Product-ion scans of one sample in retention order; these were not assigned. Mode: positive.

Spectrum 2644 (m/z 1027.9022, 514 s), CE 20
<peaks>
994.881  27
993.872  61
992.866  84
991.867  100
716.659  20
715.659  36
713.633  8
673.561  6
656.566  11
655.558  37
654.546  31
653.550  52
395.351  13
315.228  12
260.213  12
259.205  55
241.198  10
121.098  5
</peaks>

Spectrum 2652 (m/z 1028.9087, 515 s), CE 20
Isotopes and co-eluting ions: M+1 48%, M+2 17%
<peaks>
994.879  37
993.877  73
992.865  100
991.860  40
716.678  18
716.648  16
715.677  12
715.650  38
673.567  13
656.563  11
655.563  29
654.569  13
654.540  33
653.547  37
395.357  17
260.211  19
259.206  36
259.192  14
</peaks>

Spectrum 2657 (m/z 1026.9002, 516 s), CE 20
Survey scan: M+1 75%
<peaks>
994.885  4
993.871  40
992.868  74
991.862  100
716.660  18
715.656  40
673.570  9
655.560  21
654.549  26
653.547  63
395.350  12
321.308  5
315.236  5
260.204  6
259.206  55
241.193  10
161.129  12
147.116  5
</peaks>

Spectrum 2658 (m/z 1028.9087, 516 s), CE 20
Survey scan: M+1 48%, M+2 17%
<peaks>
994.867  15
993.873  56
992.867  100
991.866  41
991.825  12
716.656  30
715.655  41
674.579  8
673.572  15
655.562  22
654.550  35
653.552  24
653.524  11
395.349  20
315.227  12
260.208  15
259.203  45
147.113  11
</peaks>

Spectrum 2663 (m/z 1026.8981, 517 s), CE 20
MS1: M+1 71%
<peaks>
993.868  58
992.870  74
991.864  100
716.675  6
716.630  11
715.669  23
715.645  36
673.583  12
673.559  6
655.560  20
654.547  25
653.544  70
395.362  19
315.224  15
260.206  11
259.207  64
241.193  9
147.120  6
</peaks>

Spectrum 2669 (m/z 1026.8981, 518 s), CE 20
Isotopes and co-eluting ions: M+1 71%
<peaks>
993.880  46
993.768  7
992.866  92
991.855  100
716.659  10
715.657  47
673.573  8
669.547  8
659.588  12
655.552  28
654.568  10
654.544  18
653.556  61
395.354  20
315.229  8
260.209  12
259.205  55
241.195  11
</peaks>

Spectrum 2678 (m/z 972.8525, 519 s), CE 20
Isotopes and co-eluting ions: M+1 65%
<peaks>
972.856  23
955.792  15
938.831  30
937.837  28
672.578  21
672.553  29
671.559  60
662.625  37
662.600  22
661.609  100
619.531  20
618.526  21
618.504  26
617.514  58
617.481  18
341.302  21
259.203  42
121.104  15
</peaks>

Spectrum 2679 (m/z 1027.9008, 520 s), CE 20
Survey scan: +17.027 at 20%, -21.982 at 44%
<peaks>
994.894  72
994.852  63
993.899  100
993.857  53
991.855  60
729.613  30
716.880  26
716.791  33
716.652  35
715.663  75
715.633  40
671.549  42
659.593  27
656.573  45
655.574  90
655.543  38
373.301  49
259.196  33
</peaks>

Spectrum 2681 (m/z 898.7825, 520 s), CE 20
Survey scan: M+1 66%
<peaks>
898.780  71
882.760  20
881.735  21
631.572  15
625.519  25
604.533  44
603.526  100
602.514  18
601.513  41
600.518  25
599.529  18
599.497  40
598.493  21
597.496  25
597.471  34
573.461  33
571.473  25
261.219  21
</peaks>

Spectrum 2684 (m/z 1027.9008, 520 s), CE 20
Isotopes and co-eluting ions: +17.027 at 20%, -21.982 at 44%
<peaks>
994.880  60
993.880  100
991.870  16
730.612  9
716.693  13
716.653  22
715.651  28
715.615  12
673.594  10
671.556  15
657.572  9
656.569  40
655.585  42
655.554  54
395.348  21
317.253  11
261.223  14
259.208  12
</peaks>

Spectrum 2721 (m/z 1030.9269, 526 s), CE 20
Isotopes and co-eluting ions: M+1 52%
<peaks>
997.904  9
996.896  37
995.930  18
995.895  47
994.886  60
993.885  28
716.660  21
715.655  38
713.646  12
659.589  22
658.580  53
657.578  100
656.575  18
656.547  15
655.561  35
395.350  9
261.220  22
243.209  8
</peaks>

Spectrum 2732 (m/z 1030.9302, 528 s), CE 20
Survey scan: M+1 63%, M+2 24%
<peaks>
997.899  12
996.901  47
995.892  71
994.883  47
993.878  21
717.657  6
716.662  17
715.657  24
714.640  9
713.637  16
660.594  15
659.591  41
658.583  56
657.576  100
656.565  23
655.564  22
395.341  5
261.220  12
</peaks>

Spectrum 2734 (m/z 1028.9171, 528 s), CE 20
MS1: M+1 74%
<peaks>
996.898  9
995.894  86
994.884  58
993.884  73
716.663  13
715.692  6
715.654  38
713.636  25
672.572  10
659.594  30
658.565  10
657.576  100
656.568  31
655.559  70
317.248  6
261.221  22
261.207  9
243.211  8
</peaks>

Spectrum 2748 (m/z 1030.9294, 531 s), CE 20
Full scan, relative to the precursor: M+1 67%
<peaks>
997.894  13
996.907  40
996.871  30
995.894  100
994.887  27
993.871  10
716.656  9
715.654  21
714.657  20
713.640  46
660.592  26
659.590  55
658.582  65
657.598  50
657.575  97
656.560  7
655.567  8
261.220  8
</peaks>

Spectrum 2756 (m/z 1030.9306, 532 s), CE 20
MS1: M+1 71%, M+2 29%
<peaks>
997.944  11
997.898  15
996.896  41
995.894  79
994.868  10
976.857  20
715.673  10
714.646  12
714.611  10
713.633  33
660.589  13
659.594  30
659.570  16
658.584  54
657.579  100
655.579  8
655.542  7
401.020  6
</peaks>

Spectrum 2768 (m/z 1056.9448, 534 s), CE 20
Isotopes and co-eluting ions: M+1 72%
<peaks>
1023.917  30
1022.917  78
1021.908  100
744.699  13
743.678  15
741.680  13
685.589  16
684.609  30
684.584  16
683.618  23
683.584  44
658.511  11
657.582  25
656.574  16
655.601  7
655.556  22
545.444  12
261.217  9
</peaks>

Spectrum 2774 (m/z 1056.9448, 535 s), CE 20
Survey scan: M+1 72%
<peaks>
1023.909  51
1022.923  97
1022.876  38
1021.921  100
1021.875  41
743.707  10
742.674  13
685.589  10
684.610  15
684.577  14
683.634  20
683.596  50
657.572  10
656.563  45
655.560  46
423.351  19
329.275  8
261.222  12
</peaks>

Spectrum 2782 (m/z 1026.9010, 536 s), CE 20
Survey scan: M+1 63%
<peaks>
1026.901  14
1011.864  10
1010.903  13
1009.885  19
992.863  14
991.863  17
731.669  10
715.658  19
714.593  9
673.566  10
673.530  11
672.566  52
671.562  100
657.587  12
656.573  21
655.560  79
277.209  11
135.123  12
</peaks>

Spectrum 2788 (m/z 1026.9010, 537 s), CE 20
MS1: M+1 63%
<peaks>
1010.892  13
1009.887  32
992.900  15
991.840  25
990.802  20
731.651  19
715.652  22
713.629  13
677.711  12
672.567  45
672.537  14
671.553  100
657.567  25
656.570  28
655.552  52
277.224  23
147.113  29
135.118  11
</peaks>

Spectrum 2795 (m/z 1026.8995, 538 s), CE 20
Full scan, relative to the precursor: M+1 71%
<peaks>
1026.896  16
1010.886  27
1009.870  39
994.829  15
731.649  15
716.657  19
715.672  17
715.638  17
713.645  17
673.557  13
672.552  60
671.555  100
657.591  13
656.553  18
655.565  50
653.547  22
277.211  20
179.144  24
</peaks>

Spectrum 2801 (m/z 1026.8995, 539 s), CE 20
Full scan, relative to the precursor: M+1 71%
<peaks>
1010.880  31
1009.912  14
1009.869  20
993.879  13
731.637  13
716.672  23
715.663  46
673.572  13
672.562  56
671.564  100
657.585  12
656.557  13
655.567  41
654.560  9
653.569  12
277.216  43
259.199  18
179.138  34
</peaks>

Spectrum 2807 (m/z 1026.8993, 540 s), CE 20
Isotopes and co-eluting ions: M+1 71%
<peaks>
1026.890  15
1011.882  15
1010.881  28
1009.874  44
731.653  9
717.676  12
716.658  19
715.650  54
673.573  42
672.560  50
671.562  100
657.581  31
655.551  15
306.231  17
278.218  13
277.216  43
277.200  13
179.144  23
</peaks>

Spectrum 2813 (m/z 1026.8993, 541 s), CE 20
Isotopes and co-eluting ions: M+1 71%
<peaks>
1011.894  15
1010.857  29
1009.866  33
731.677  12
716.648  14
715.660  40
673.573  54
673.552  22
672.556  42
671.557  100
659.596  13
657.594  18
657.572  37
655.564  15
277.215  41
179.147  18
179.139  28
145.104  13
</peaks>

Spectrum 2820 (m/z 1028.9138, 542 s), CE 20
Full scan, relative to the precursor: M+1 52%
<peaks>
1028.926  10
1010.863  22
993.847  13
732.654  11
731.655  29
716.650  12
715.668  10
674.580  40
673.573  100
672.562  34
671.583  13
671.547  23
659.586  22
658.589  31
658.566  11
657.576  73
277.213  17
179.144  12
</peaks>

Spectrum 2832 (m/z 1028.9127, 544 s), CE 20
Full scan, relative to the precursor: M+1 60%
<peaks>
1028.911  21
1011.864  12
992.856  11
731.658  23
716.680  15
716.655  35
715.660  35
674.574  52
673.570  100
672.565  60
671.561  70
659.601  18
659.568  12
658.582  27
657.578  51
654.540  12
277.222  14
259.204  12
</peaks>

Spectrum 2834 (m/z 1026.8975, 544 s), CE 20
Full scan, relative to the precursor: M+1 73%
<peaks>
1026.905  14
1010.888  9
1009.872  8
991.865  18
716.663  27
715.656  51
673.566  43
672.562  49
671.555  100
659.591  12
657.597  10
657.569  12
653.566  7
653.536  10
395.349  7
277.215  19
259.205  19
241.187  8
</peaks>

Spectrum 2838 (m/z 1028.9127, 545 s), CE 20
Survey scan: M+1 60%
<peaks>
1028.906  17
992.863  26
717.666  20
716.660  50
715.663  39
715.637  16
674.578  19
673.572  67
672.563  100
671.560  94
659.595  18
658.577  13
657.578  31
654.548  21
653.550  15
277.215  14
277.202  10
259.204  22
</peaks>

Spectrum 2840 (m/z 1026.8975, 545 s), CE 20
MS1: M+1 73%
<peaks>
1026.902  22
1010.878  5
1009.878  8
992.868  15
991.861  20
716.661  29
715.655  55
673.572  21
672.562  52
671.558  100
659.599  6
654.556  11
653.554  20
613.520  10
395.352  7
277.217  15
259.204  21
241.194  5
</peaks>

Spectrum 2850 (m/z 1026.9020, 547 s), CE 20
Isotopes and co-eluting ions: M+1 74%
<peaks>
1026.899  22
1010.886  5
992.866  15
991.858  17
717.667  6
716.657  27
715.655  57
673.564  11
672.559  50
671.557  100
654.552  8
653.547  21
614.513  5
613.517  9
395.354  7
321.312  7
277.215  14
259.205  19
</peaks>

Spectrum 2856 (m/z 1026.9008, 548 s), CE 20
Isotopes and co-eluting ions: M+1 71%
<peaks>
1026.899  23
1009.872  7
992.870  16
991.863  22
717.663  6
716.659  29
715.656  58
673.565  12
672.561  47
671.557  100
654.555  10
653.548  22
613.518  10
395.348  6
321.316  8
277.216  13
259.205  23
241.195  6
</peaks>

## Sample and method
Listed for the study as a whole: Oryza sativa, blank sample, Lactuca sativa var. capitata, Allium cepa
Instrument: Waters Xevo G2 Q-Tof
This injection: tissue: seed; organism: Brassica napus
Project: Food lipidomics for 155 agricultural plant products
